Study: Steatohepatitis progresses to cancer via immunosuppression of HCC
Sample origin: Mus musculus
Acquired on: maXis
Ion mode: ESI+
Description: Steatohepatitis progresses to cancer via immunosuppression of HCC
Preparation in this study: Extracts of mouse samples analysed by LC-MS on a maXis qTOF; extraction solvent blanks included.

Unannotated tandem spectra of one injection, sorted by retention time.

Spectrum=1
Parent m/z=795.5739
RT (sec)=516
m/z         intensidad
=======================
375.2500    100
443.3121    35
376.2521    16
444.3189    10
461.3243    5

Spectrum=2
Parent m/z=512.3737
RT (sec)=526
m/z         intensidad
=======================
348.2425    100
510.3910    42
348.7445    37
104.1064    22
512.3765    16
311.1882    15
184.0730    15
230.1347    13
329.2003    11
349.2426    6
112.0285    5
131.0014    4
124.9989    4
223.0489    4
509.3755    4
293.1765    4
193.1178    3

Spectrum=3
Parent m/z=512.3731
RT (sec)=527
m/z         intensidad
=======================
348.2428    100
348.7446    41
510.3915    35
311.1884    24
104.1068    20
230.1347    17
512.3737    17
329.2008    15
184.0728    11
349.2440    6
112.0277    4
293.1779    4
223.0485    3
131.0014    3
149.0115    3
124.9994    3
312.1897    3
367.2173    3

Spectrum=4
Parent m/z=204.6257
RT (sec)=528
m/z         intensidad
=======================
193.1174    100
149.0112    39
131.0017    38
167.0218    27
202.1224    17
111.1187    6
135.1138    5
81.0692     4
95.0872     4
151.0122    4
109.1013    4
123.1194    4
122.1033    3
182.0991    3
149.1313    3

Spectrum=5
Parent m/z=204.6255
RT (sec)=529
m/z         intensidad
=======================
193.1185    100
149.0119    41
131.0019    39
167.0233    34
202.1211    14
121.1004    11
100.9916    9
135.1133    8
194.1154    8
95.0844     7
98.9757     6
81.0701     5
184.1092    5
83.0831     5
109.0969    5
183.9258    5
149.1320    5
111.1170    5

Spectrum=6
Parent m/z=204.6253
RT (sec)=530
m/z         intensidad
=======================
193.1166    100
149.0127    53
167.0234    47
131.0000    32
95.0845     14
81.0689     11
202.1232    10
184.1178    8
194.1233    8
121.1047    8
93.0671     7
139.1134    7
133.9982    6
83.0862     5
136.1178    5
153.1537    5
109.0998    5
99.0844     4

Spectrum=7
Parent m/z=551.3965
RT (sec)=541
m/z         intensidad
=======================
374.2570    100
374.7590    32
337.2060    19
243.1439    13
551.3955    13
131.0014    9
184.0732    9
263.2379    6
338.2120    6
149.0116    6
206.1209    5
197.1188    5
319.1948    4
375.2627    4
371.2301    3
112.0285    3

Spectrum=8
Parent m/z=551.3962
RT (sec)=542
m/z         intensidad
=======================
374.2588    100
374.7600    45
337.2073    22
243.1430    11
184.0746    9
375.2603    8
551.3940    7
206.1249    7
338.2101    6
149.0113    5
131.0002    4
197.1193    4
104.1059    4
375.7643    3
319.1963    3

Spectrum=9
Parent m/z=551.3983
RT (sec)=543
m/z         intensidad
=======================
374.2585    100
374.7614    52
337.2050    17
551.3946    14
184.0730    13
206.1236    11
243.1436    11
375.2610    10
197.1215    9
263.2385    7
131.0020    5
149.0123    4
338.2106    4

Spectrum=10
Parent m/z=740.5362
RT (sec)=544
m/z         intensidad
=======================
386.2595    100
563.3961    65
386.7598    49
563.8977    49
374.2569    34
383.2458    24
383.7452    22
374.7608    21
564.4081    18
384.2447    13
209.1216    13
384.7427    12
551.3989    11
387.2640    11
337.2078    10
263.2352    10
382.2433    8
382.7487    7

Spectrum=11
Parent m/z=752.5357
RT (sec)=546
m/z         intensidad
=======================
398.2551    100
575.3907    75
221.1214    56
575.8937    48
398.7622    36
374.2585    26
222.1211    23
576.3958    19
131.0024    18
733.5163    18
396.2447    18
359.1822    15
399.2534    15
383.2496    13
263.2331    13
121.0922    13
395.7500    12
572.8987    12

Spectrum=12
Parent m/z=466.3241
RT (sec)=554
m/z         intensidad
=======================
339.2898    100
183.0415    54
447.2865    29
466.3288    24
155.0093    22
340.2920    21
201.0511    17
448.2891    12
294.3164    11
184.0444    7
98.9826     5
127.0138    5
265.2530    5
121.1018    4
135.1185    4
447.3425    4
83.0849     4
448.3524    4

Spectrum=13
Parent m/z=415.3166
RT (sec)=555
m/z         intensidad
=======================
263.2356    100
415.3191    59
245.2257    50
337.2794    35
264.2427    29
356.2894    24
113.0973    21
135.1143    20
97.0581     17
355.2832    17
123.1155    15
148.1218    14
81.0715     14
215.1401    13
263.1107    13
355.2512    13
121.0991    13
310.2612    13

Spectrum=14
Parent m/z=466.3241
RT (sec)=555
m/z         intensidad
=======================
339.2892    100
183.0417    64
447.2849    30
466.3291    20
155.0100    20
340.2903    17
201.0512    17
127.0147    10
98.9838     9
294.3141    9
448.2903    8
83.0851     4
184.0437    4
121.1023    4
447.3468    4
312.3239    3
341.3058    3

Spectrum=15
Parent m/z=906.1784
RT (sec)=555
m/z         intensidad
=======================
551.3970    100
374.2581    97
551.8997    71
374.7611    40
552.4000    26
337.2050    19
375.2636    13
206.1260    5
552.8992    5
197.1194    5
319.1935    4
243.1462    4
263.2373    4
553.3939    3
376.2557    3

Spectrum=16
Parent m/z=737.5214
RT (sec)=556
m/z         intensidad
=======================
263.2387    100
386.2567    94
382.2428    85
335.1678    81
560.3780    71
563.3931    69
383.2454    65
560.8875    54
384.2453    53
411.2005    49
374.2616    43
563.8942    40
409.1967    39
379.2716    33
561.3815    32
559.3885    31
245.2225    30
412.2084    28

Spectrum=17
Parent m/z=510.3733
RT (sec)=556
m/z         intensidad
=======================
142.0266    100
369.3508    49
370.3527    15
508.3759    15
104.1043    13
147.1182    13
184.0725    11
161.1333    11
491.3728    8
95.0831     7
341.2986    7
124.9994    6
489.3520    6
119.0855    5
507.3619    5
257.2225    4
107.0847    4
121.1018    4

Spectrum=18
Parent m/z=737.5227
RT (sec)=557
m/z         intensidad
=======================
386.2585    100
383.2423    91
335.1659    83
263.2363    77
383.7479    73
563.3921    66
386.7627    57
560.3846    53
374.2575    44
409.2029    41
563.8945    40
411.2038    40
337.2738    37
379.2690    32
561.3835    32
384.2459    31
734.5135    30
560.8857    29

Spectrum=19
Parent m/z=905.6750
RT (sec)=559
m/z         intensidad
=======================
374.2578    100
551.3950    66
374.7587    53
551.8987    49
552.4016    21
337.2047    20
375.2598    10
319.1954    9
197.1210    7
552.8953    5
206.1262    5
338.2095    4
263.2410    3
337.2712    3

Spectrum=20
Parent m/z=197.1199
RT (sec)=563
m/z         intensidad
=======================
131.0022    100
197.1191    89
149.0149    75
81.0683     26
123.1203    20
167.0181    20
95.0874     17
154.0596    13
159.1193    13
150.0172    12
121.0997    10
152.1514    10
161.1310    9
95.9259     9
93.0720     8
118.9987    8
152.1115    8
163.1506    7

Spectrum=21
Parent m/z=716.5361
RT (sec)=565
m/z         intensidad
=======================
374.2579    100
539.3967    48
374.7611    39
551.8969    35
539.9007    33
337.2050    32
551.4001    32
362.2563    29
377.2637    19
552.4026    17
319.1963    12
540.3994    11
375.2581    11
363.2570    10
362.7570    10
197.1199    9
359.2412    8
131.0010    8

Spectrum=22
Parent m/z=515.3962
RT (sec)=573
m/z         intensidad
=======================
350.2572    100
350.7611    35
515.3972    22
331.2156    16
231.1439    11
142.0245    9
351.2578    8
313.2057    7
112.0279    6
359.2639    6
223.0464    6
387.2425    5
130.9984    4
513.3556    4

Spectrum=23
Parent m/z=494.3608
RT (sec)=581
m/z         intensidad
=======================
494.3569    100
322.3457    40
340.3618    14
133.1021    7
420.3247    4
216.1164    4
347.2614    4
451.3518    4
453.3333    4
161.1311    4
323.3416    4
259.1167    3
474.3459    3
171.1189    3
149.1379    3
225.1597    3
313.2156    3
322.2926    3

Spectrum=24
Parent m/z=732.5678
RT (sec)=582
m/z         intensidad
=======================
379.2815    100
376.2731    61
554.4192    32
554.9201    32
376.7742    28
380.2832    20
244.1517    15
555.4277    12
339.2179    11
223.0496    8
321.2101    7
377.2780    6
112.0298    5
357.2293    4

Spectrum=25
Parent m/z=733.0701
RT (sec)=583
m/z         intensidad
=======================
379.2815    100
376.2738    58
554.4208    34
376.7775    31
554.9229    22
380.2864    17
244.1503    13
555.4211    12
339.2182    9
377.2777    6
223.0510    5
112.0282    4
555.9258    3

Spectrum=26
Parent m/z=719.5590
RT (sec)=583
m/z         intensidad
=======================
541.4158    100
363.2664    90
541.9130    80
376.2739    75
376.7756    45
363.7665    37
554.4183    31
244.1530    27
223.0495    19
554.9206    18
542.4127    18
377.2770    14
555.4309    13
231.1504    12
339.2262    11
368.2836    9
542.9204    9
321.2070    8

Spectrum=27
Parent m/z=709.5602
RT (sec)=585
m/z         intensidad
=======================
353.2658    100
379.2786    88
363.2649    49
376.2728    24
541.4119    21
528.4043    20
354.2712    18
363.7682    15
364.2666    9
380.2833    9
223.0506    8
339.2201    7
350.2562    7
231.1426    6
528.8984    6
542.4113    5
541.9094    5
529.4024    5

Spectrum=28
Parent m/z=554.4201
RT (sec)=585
m/z         intensidad
=======================
376.2728    100
376.7757    25
244.1529    16
552.3995    16
339.2201    16
223.0486    12
184.0734    12
554.4229    11
121.0341    9
377.2782    8
112.0232    4
321.2040    4
369.3372    4
378.2742    4
535.3940    4
135.1120    3

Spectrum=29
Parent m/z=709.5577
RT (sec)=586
m/z         intensidad
=======================
379.2781    100
353.2654    74
380.2833    27
528.4105    14
354.2717    11
363.2679    6
529.9032    6
363.7650    5
528.9023    5
376.7736    5
541.4141    5
350.2719    4
231.1462    4
339.2189    4
381.2841    4
265.2488    3
325.6913    3
709.5535    3

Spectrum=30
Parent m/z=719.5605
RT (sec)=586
m/z         intensidad
=======================
376.2744    100
541.4116    65
541.9113    57
376.7764    52
363.2659    51
554.4238    41
363.7627    28
554.9215    24
555.4280    19
339.2216    16
377.2795    13
130.9995    13
376.2286    12
542.4222    11
149.0110    11
244.1493    11
265.2511    10
364.2586    8

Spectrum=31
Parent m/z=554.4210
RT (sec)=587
m/z         intensidad
=======================
376.2731    100
554.4209    30
376.7717    29
339.2219    29
244.1487    23
184.0744    19
357.2256    12
207.1366    10
377.2792    9
340.2226    9
149.0103    9
552.3908    9
321.2126    8
395.2518    8
112.0295    7
343.2115    7
150.1363    6
136.0381    5

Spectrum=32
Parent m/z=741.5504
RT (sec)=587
m/z         intensidad
=======================
385.2585    100
385.7641    72
380.2863    71
386.2603    66
384.2628    58
265.2530    46
563.4111    39
413.2227    38
381.2916    37
379.2800    34
411.2250    31
339.2888    27
414.2203    23
386.7657    23
416.2227    23
561.9131    23
253.1392    22
355.1935    21

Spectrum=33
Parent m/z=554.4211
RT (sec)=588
m/z         intensidad
=======================
376.2722    100
339.2172    41
376.7747    38
244.1522    37
321.2079    17
554.4193    16
377.2772    11
552.4106    11
131.0014    10
149.0957    9
207.1325    8
357.2350    8
395.2513    8
207.0927    7
223.0550    6
224.0524    6
339.3074    6
358.2418    6

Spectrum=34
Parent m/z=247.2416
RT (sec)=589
m/z         intensidad
=======================
247.2435    100
95.0827     16
164.9836    7
149.1120    6
122.1058    6
93.0682     5
107.0714    5
150.1364    5
135.1170    4

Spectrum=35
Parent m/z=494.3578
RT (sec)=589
m/z         intensidad
=======================
494.3557    100
322.3441    31
155.0087    16
83.0823     12
340.3656    11
116.0680    10
213.1648    8
251.1946    8
154.9726    8
99.0780     8
486.7532    8
271.2093    8
379.2799    7
245.1811    7
323.3456    7
491.3810    7
97.0632     7
330.1648    7

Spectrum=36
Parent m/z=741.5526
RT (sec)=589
m/z         intensidad
=======================
385.2618    100
413.2180    77
563.9124    70
380.2865    56
563.4040    52
562.4042    50
265.2495    46
384.2558    41
355.1900    39
564.4044    39
381.2947    34
411.2208    32
357.2980    30
386.7633    30
385.7632    27
564.9144    26
386.2649    25
335.1612    22

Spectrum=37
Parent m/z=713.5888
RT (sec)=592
m/z         intensidad
=======================
357.2979    100
265.2500    44
339.2910    27
358.3028    24
266.2560    19
353.2667    17
380.2847    17
247.2477    17
340.2869    14
379.2833    11
340.3186    11
357.2233    11
121.0986    10
283.2617    10
376.2742    9
279.1609    8
264.8127    7
159.1019    7

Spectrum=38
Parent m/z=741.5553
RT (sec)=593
m/z         intensidad
=======================
385.2616    100
265.2532    63
385.7621    54
386.2618    48
563.9038    45
355.1913    43
413.2209    43
563.4058    41
564.9028    35
380.2868    33
415.2139    30
564.4066    27
339.2923    25
381.2858    24
384.7604    24
384.2637    24
562.9082    23
562.4116    23

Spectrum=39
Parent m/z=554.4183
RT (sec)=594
m/z         intensidad
=======================
376.2756    100
339.2191    50
244.1486    37
376.7726    32
357.2280    14
184.0738    14
552.4059    13
377.2739    12
552.3755    9
247.2424    9
149.0116    7
339.2909    7
130.9990    6
537.4009    6
386.2623    6
265.2509    6
395.2492    6
229.1588    6

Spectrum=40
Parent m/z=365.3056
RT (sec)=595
m/z         intensidad
=======================
365.3092    100
83.0866     9
349.2331    8
121.0987    8
273.2668    7
95.0866     7
123.1172    7
147.1146    6
81.0680     6
109.1009    6
159.1140    6
161.1308    6
137.1246    6
291.2638    6
79.0551     5
117.0699    5
234.0391    5
363.2792    3

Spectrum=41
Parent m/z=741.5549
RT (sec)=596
m/z         intensidad
=======================
385.2590    100
563.4114    68
563.9106    62
265.2523    61
564.4102    57
384.2645    56
385.7602    50
386.2612    42
380.2842    42
413.2184    28
562.4133    28
738.5468    25
357.2952    23
135.0083    23
415.2106    22
386.7655    22
253.1400    21
355.1949    21

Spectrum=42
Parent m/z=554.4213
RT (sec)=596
m/z         intensidad
=======================
376.2774    100
376.7749    81
244.1504    34
554.4211    29
552.3997    24
339.2177    23
149.0130    19
377.2751    18
112.0318    14
167.0242    12
207.1292    9
130.9992    9
195.1284    9
339.2903    9
357.2391    9
83.0844     8
184.0717    8
369.3337    7

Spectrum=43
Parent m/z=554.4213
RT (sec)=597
m/z         intensidad
=======================
376.2723    100
376.7725    53
244.1503    36
339.2253    35
554.4250    28
321.2092    14
552.4166    11
141.1279    9
357.2315    9
378.2756    8
223.0471    8
377.2672    8
207.1341    6
227.1881    5
216.1321    5
307.3141    5
385.2757    5
395.2332    5

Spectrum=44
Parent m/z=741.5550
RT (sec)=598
m/z         intensidad
=======================
385.2599    100
563.4055    89
563.9076    87
385.7589    58
386.2589    40
562.4058    40
384.2615    34
564.4053    33
380.2836    32
564.9059    29
413.2144    27
357.2964    22
265.2536    21
562.9023    17
561.9031    17
247.2401    16
381.2882    16
386.7571    16

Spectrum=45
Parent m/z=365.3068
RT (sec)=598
m/z         intensidad
=======================
365.3044    100
121.1033    19
363.2771    18
312.9318    14
109.0998    14
200.0267    11
81.0668     9
83.0873     9
151.1471    9
135.1120    8
123.1201    7
218.0908    6

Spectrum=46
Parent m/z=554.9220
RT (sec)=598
m/z         intensidad
=======================
376.2749    100
376.7738    51
339.2185    38
554.9234    28
244.1496    24
377.2790    21
131.0011    16
340.2305    11
321.2115    10
358.2337    7
552.3943    7
357.2415    6
243.2176    6
223.0487    6
540.3550    6
322.2112    5
184.0749    5
219.1763    5

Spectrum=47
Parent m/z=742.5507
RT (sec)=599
m/z         intensidad
=======================
563.4078    100
564.4120    69
385.2575    61
563.9092    41
385.7640    39
564.9074    35
413.2200    35
265.2510    34
386.2572    34
386.7615    26
339.2874    22
355.1902    22
411.2159    21
415.2101    18
245.0331    17
357.2977    17
562.4059    14
247.2405    13

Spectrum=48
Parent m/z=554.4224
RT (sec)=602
m/z         intensidad
=======================
376.2736    100
376.7751    52
244.1509    31
554.4222    20
207.1343    18
339.2182    16
357.2286    15
377.2717    11
167.0283    7
112.0271    6
131.0053    6
237.1733    5
223.0532    5
376.1947    5
340.2142    5
175.1482    5
283.2187    4
248.1693    4

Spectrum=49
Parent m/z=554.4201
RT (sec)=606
m/z         intensidad
=======================
376.2737    100
376.7753    32
554.4180    27
339.2218    26
244.1519    16
377.2711    10
357.2340    7
395.2453    5
131.0011    5
223.0462    5
339.2911    5
340.2193    5
321.2173    4
348.2923    3
397.2891    3

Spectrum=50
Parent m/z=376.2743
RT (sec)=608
m/z         intensidad
=======================
376.2740    100
265.2525    69
339.2206    60
339.2914    36
357.2303    29
112.0286    25
321.2117    23
149.0128    22
283.2626    19
357.2967    17
340.2917    14
131.0020    14
247.2425    11
358.3034    11
97.1031     10
248.2474    9
109.0985    8
244.1544    8

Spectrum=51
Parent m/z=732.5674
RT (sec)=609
m/z         intensidad
=======================
379.2820    100
376.2733    41
554.4214    36
554.9229    30
376.7757    23
380.2834    20
555.4227    8
339.2220    8
377.2744    7
357.2338    4
321.2108    3

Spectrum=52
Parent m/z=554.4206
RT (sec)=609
m/z         intensidad
=======================
376.2737    100
376.7754    40
339.2209    28
554.4213    21
425.3195    18
244.1502    15
377.2760    11
357.2315    11
321.2090    8
426.3232    6
537.3675    6
348.2862    5
207.1297    5
395.2491    4
413.2570    4
378.2712    4
340.2258    4
123.1167    3

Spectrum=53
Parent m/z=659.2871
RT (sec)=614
m/z         intensidad
=======================
659.2874    100
657.4734    6
656.4684    3
124.0727    2
301.2094    2
339.2841    2
180.1003    2
189.1256    2
583.2363    1
639.4563    1
217.1133    1
257.1221    1
495.2668    1
335.2606    1
347.2467    1
639.3015    1
656.4117    1
286.1980    1

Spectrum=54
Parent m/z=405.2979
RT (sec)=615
m/z         intensidad
=======================
405.2976    100
166.0855    14
120.0800    10
403.2460    4
358.3111    1
385.3432    1
275.1655    1
163.1621    1
83.0878     1
107.0499    1
385.3113    1
383.7978    1
387.2277    1
111.1131    1
149.0659    1
338.2217    1
159.1167    1
344.2751    1

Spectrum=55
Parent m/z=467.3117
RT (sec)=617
m/z         intensidad
=======================
341.3048    100
183.0412    73
449.3028    30
342.3101    26
155.0081    12
428.3620    10
98.9844     9
450.3034    9
201.0499    8
127.0144    7
446.3652    6
166.0944    5
343.3086    5
165.0901    4
465.3582    4
123.1141    3
184.0466    3
81.0688     3

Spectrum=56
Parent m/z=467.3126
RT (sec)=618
m/z         intensidad
=======================
183.0419    100
341.3047    97
449.2998    34
342.3060    27
155.0112    26
127.0150    15
428.3557    12
201.0505    9
98.9841     8
165.0914    7
166.0977    5
85.0998     5
184.0470    4
447.3766    4
446.3721    4
465.3548    4
109.1004    4
429.3634    4

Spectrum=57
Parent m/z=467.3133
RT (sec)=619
m/z         intensidad
=======================
341.3041    100
183.0408    64
449.3047    42
342.3087    19
155.0105    17
201.0504    15
127.0156    11
450.3028    9
428.3593    6
98.9831     6
184.0458    5
165.0926    4
166.0982    3
449.3631    3

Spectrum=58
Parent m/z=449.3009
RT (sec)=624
m/z         intensidad
=======================
183.0418    100
155.0099    33
449.2990    23
127.0128    20
98.9833     20
447.3444    19
201.0542    11
119.0853    6
165.0986    5
446.3385    5
429.3339    5
428.3648    4
97.1006     4
388.3253    4
305.2802    4
166.0934    4
95.0838     4
173.0961    3

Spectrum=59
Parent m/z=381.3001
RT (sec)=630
m/z         intensidad
=======================
381.2998    100
379.2800    28
378.7900    7
191.0018    4
123.1196    4
363.3250    4
365.3238    4
177.0204    4
372.3078    4
174.9900    4
339.1634    4
340.1873    4
357.2014    4
169.0049    4
224.1038    3
327.2157    3
336.6536    3
339.1875    3

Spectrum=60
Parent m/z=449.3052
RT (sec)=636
m/z         intensidad
=======================
183.0407    100
155.0110    59
449.3032    28
447.3373    22
156.0151    20
431.3656    16
157.0982    13
90.9749     12
269.2466    11
221.1536    11
90.0547     10
96.0937     10
124.1210    9
447.4230    9
78.0370     9
99.0780     9
183.1150    9
185.0554    9
